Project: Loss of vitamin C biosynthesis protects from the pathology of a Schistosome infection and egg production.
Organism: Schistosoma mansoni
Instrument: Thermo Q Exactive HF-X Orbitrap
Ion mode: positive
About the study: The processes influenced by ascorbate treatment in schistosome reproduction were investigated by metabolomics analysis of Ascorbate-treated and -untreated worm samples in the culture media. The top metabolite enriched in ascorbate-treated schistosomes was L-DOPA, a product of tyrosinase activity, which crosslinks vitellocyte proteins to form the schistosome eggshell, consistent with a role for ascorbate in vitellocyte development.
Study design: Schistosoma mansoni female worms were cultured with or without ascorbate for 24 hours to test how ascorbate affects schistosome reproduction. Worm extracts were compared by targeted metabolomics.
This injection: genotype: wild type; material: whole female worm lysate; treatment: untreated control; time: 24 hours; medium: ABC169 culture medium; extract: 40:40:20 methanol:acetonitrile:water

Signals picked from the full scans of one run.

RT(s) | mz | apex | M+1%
821 | 194.081 | 7.1e4 | -
821 | 137.045 | 6.9e4 | -
821 | 137.070 | 6.7e4 | -
821 | 193.133 | 6.6e4 | -
822 | 125.107 | 1.1e5 | -
822 | 75.100 | 9.1e4 | -
822 | 172.152 | 8.9e4 | -
822 | 180.086 | 6.6e4 | -
822 | 72.044 | 6.3e4 | -
822 | 204.994 | 6.0e4 | -
822 | 153.065 | 5.2e4 | -
823 | 124.087 | 2.3e5 | -
823 | 207.017 | 7.5e4 | -
823 | 370.294 | 7.3e4 | -
823 | 200.128 | 6.9e4 | -
823 | 156.073 | 6.3e4 | -
823 | 166.107 | 5.6e4 | -
823 | 634.449 | 5.4e4 | -
823 | 448.116 | 4.7e4 | -
824 | 91.054 | 4.6e5 | -
824 | 86.060 | 4.5e5 | -
824 | 114.066 | 4.1e5 | -
825 | 123.055 | 2.5e6 | -
825 | 90.055 | 1.6e6 | -
825 | 128.070 | 1.2e6 | -
825 | 114.091 | 6.1e5 | -
825 | 90.091 | 4.9e5 | -
825 | 96.044 | 2.3e5 | -
825 | 97.039 | 2.2e5 | -
825 | 114.055 | 2.1e5 | -
825 | 139.050 | 9.5e4 | -
825 | 245.070 | 5.7e4 | -
825 | 140.106 | 5.5e4 | -
825 | 154.044 | 5.4e4 | -
826 | 131.118 | 1.9e6 | -
826 | 171.112 | 1.8e6 | -
826 | 106.086 | 4.6e5 | -
828 | 178.122 | 6.4e4 | -
828 | 95.043 | 4.8e4 | -
829 | 334.960 | 7.1e4 | -
829 | 94.065 | 5.8e4 | -
829 | 100.039 | 5.6e4 | -
829 | 85.028 | 5.5e4 | -
829 | 309.126 | 4.7e4 | -
830 | 268.103 | 1.7e6 | -
830 | 445.118 | 9.6e5 | 26
830 | 371.100 | 4.2e5 | -
830 | 257.932 | 3.1e5 | -
830 | 463.146 | 2.8e5 | -
830 | 375.936 | 1.9e5 | -
830 | 127.086 | 1.6e5 | -
830 | 385.151 | 1.4e5 | -
830 | 212.100 | 1.2e5 | -
830 | 87.092 | 1.1e5 | -
830 | 198.097 | 9.6e4 | -
830 | 428.035 | 8.3e4 | -
830 | 128.107 | 7.3e4 | -
830 | 279.092 | 5.9e4 | -
830 | 160.060 | 5.3e4 | -
830 | 300.470 | 5.2e4 | -
831 | 223.063 | 2.4e5 | -
831 | 148.060 | 1.7e5 | -
831 | 246.133 | 5.9e4 | -
831 | 262.887 | 5.5e4 | -
833 | 104.107 | 7.7e5 | -
833 | 239.105 | 5.7e5 | -
833 | 419.314 | 1.6e5 | -
833 | 546.398 | 1.3e5 | -
833 | 225.397 | 1.2e5 | -
833 | 502.372 | 1.2e5 | -
833 | 83.049 | 1.1e5 | -
833 | 138.054 | 1.1e5 | -
833 | 155.081 | 1.0e5 | -
833 | 215.102 | 8.0e4 | -
833 | 311.944 | 7.4e4 | -
833 | 109.101 | 7.1e4 | -
833 | 130.159 | 6.9e4 | -
833 | 70.066 | 6.9e4 | -
833 | 393.946 | 6.9e4 | -
833 | 331.044 | 6.8e4 | -
833 | 265.007 | 6.6e4 | -
833 | 391.283 | 6.0e4 | -
833 | 508.001 | 5.6e4 | -
833 | 91.058 | 5.3e4 | -
833 | 113.034 | 5.3e4 | -
835 | 346.330 | 1.8e5 | 29
836 | 149.023 | 5.5e5 | -
836 | 89.071 | 1.5e5 | -
836 | 185.050 | 1.1e5 | -
836 | 421.172 | 6.8e4 | -
837 | 194.153 | 9.5e4 | -
837 | 111.074 | 8.7e4 | -
838 | 222.000 | 5.9e5 | -
838 | 162.034 | 3.9e5 | -
838 | 298.943 | 2.2e5 | -
838 | 262.200 | 1.6e5 | -
838 | 264.011 | 1.4e5 | -
838 | 202.107 | 9.1e4 | -
838 | 87.055 | 7.7e4 | -
838 | 122.084 | 7.5e4 | -
838 | 313.175 | 5.7e4 | -
839 | 76.039 | 3.3e5 | -
839 | 102.091 | 1.8e5 | -
839 | 199.107 | 9.5e4 | -
839 | 156.113 | 6.3e4 | -
839 | 698.252 | 6.1e4 | -
839 | 95.043 | 4.7e4 | -
841 | 166.107 | 6.4e4 | -
841 | 151.086 | 6.3e4 | -
841 | 158.154 | 6.1e4 | -
841 | 156.040 | 5.5e4 | -
841 | 177.102 | 5.3e4 | -
845 | 109.076 | 3.8e5 | -
845 | 162.112 | 2.4e5 | -
845 | 152.047 | 2.2e5 | -
845 | 128.081 | 1.8e5 | -
845 | 247.166 | 1.7e5 | -
845 | 111.044 | 1.5e5 | -
845 | 126.102 | 1.4e5 | -
845 | 101.071 | 1.4e5 | -
845 | 111.091 | 1.2e5 | -
845 | 136.086 | 1.2e5 | -
845 | 239.148 | 1.0e5 | -
845 | 252.143 | 1.0e5 | -
845 | 198.123 | 1.0e5 | -
845 | 178.122 | 1.0e5 | -
845 | 212.089 | 9.5e4 | -
845 | 172.115 | 9.5e4 | -
845 | 76.076 | 9.0e4 | -
845 | 154.044 | 9.0e4 | -
845 | 85.084 | 8.8e4 | -
845 | 105.074 | 7.4e4 | -
845 | 126.066 | 7.1e4 | -
845 | 145.008 | 6.6e4 | -
845 | 85.076 | 4.7e4 | -
846 | 175.119 | 1.6e6 | -
846 | 113.071 | 3.2e5 | -
846 | 194.117 | 3.2e5 | -
846 | 226.179 | 1.9e5 | -
846 | 113.090 | 1.0e5 | -
846 | 212.102 | 9.7e4 | -
846 | 414.319 | 9.2e4 | -
846 | 193.133 | 7.8e4 | -
846 | 333.168 | 7.4e4 | -
846 | 75.100 | 7.4e4 | -
846 | 87.044 | 7.2e4 | -
846 | 212.164 | 6.1e4 | -
846 | 160.060 | 6.1e4 | -
846 | 228.122 | 5.9e4 | -
847 | 281.966 | 1.7e5 | -
847 | 118.089 | 1.4e5 | -
847 | 190.107 | 5.5e4 | -
848 | 240.010 | 1.8e5 | -
848 | 390.877 | 1.2e5 | -
848 | 212.100 | 1.2e5 | -
848 | 310.200 | 9.8e4 | -
848 | 114.073 | 8.2e4 | -
848 | 359.027 | 7.5e4 | -
848 | 391.910 | 6.9e4 | -
848 | 161.050 | 5.2e4 | -
848 | 100.039 | 4.8e4 | -
848 | 148.039 | 4.8e4 | -
850 | 130.049 | 6.7e5 | -
850 | 102.091 | 2.1e5 | -
850 | 351.936 | 2.0e5 | -
850 | 468.853 | 1.8e5 | -
850 | 124.039 | 1.6e5 | -
850 | 160.901 | 1.4e5 | -
850 | 112.050 | 1.3e5 | -
850 | 367.910 | 1.1e5 | -
850 | 311.944 | 9.0e4 | -
850 | 340.949 | 7.4e4 | -
850 | 373.097 | 7.1e4 | -
850 | 279.092 | 6.4e4 | -
850 | 322.076 | 5.9e4 | -
850 | 496.865 | 4.9e4 | -
851 | 123.055 | 2.2e6 | -
851 | 106.050 | 5.2e5 | -
851 | 81.045 | 9.9e4 | -
851 | 85.028 | 4.6e4 | -
852 | 431.084 | 9.9e4 | -
852 | 156.113 | 6.6e4 | -
852 | 299.060 | 5.8e4 | -
852 | 120.090 | 5.5e4 | -
853 | 84.081 | 1.1e6 | -
853 | 165.050 | 4.3e5 | -
853 | 132.065 | 1.9e5 | -
853 | 269.106 | 1.5e5 | -
853 | 225.042 | 1.0e5 | -
853 | 213.122 | 7.4e4 | -
853 | 81.070 | 7.4e4 | -
853 | 448.115 | 6.5e4 | -
853 | 454.813 | 4.5e4 | -
854 | 248.058 | 8.5e4 | -
854 | 205.097 | 4.6e4 | -
857 | 122.083 | 8.3e4 | -
857 | 103.086 | 7.5e4 | -
858 | 374.902 | 2.2e5 | -
858 | 195.087 | 1.8e5 | -
858 | 124.039 | 1.5e5 | -
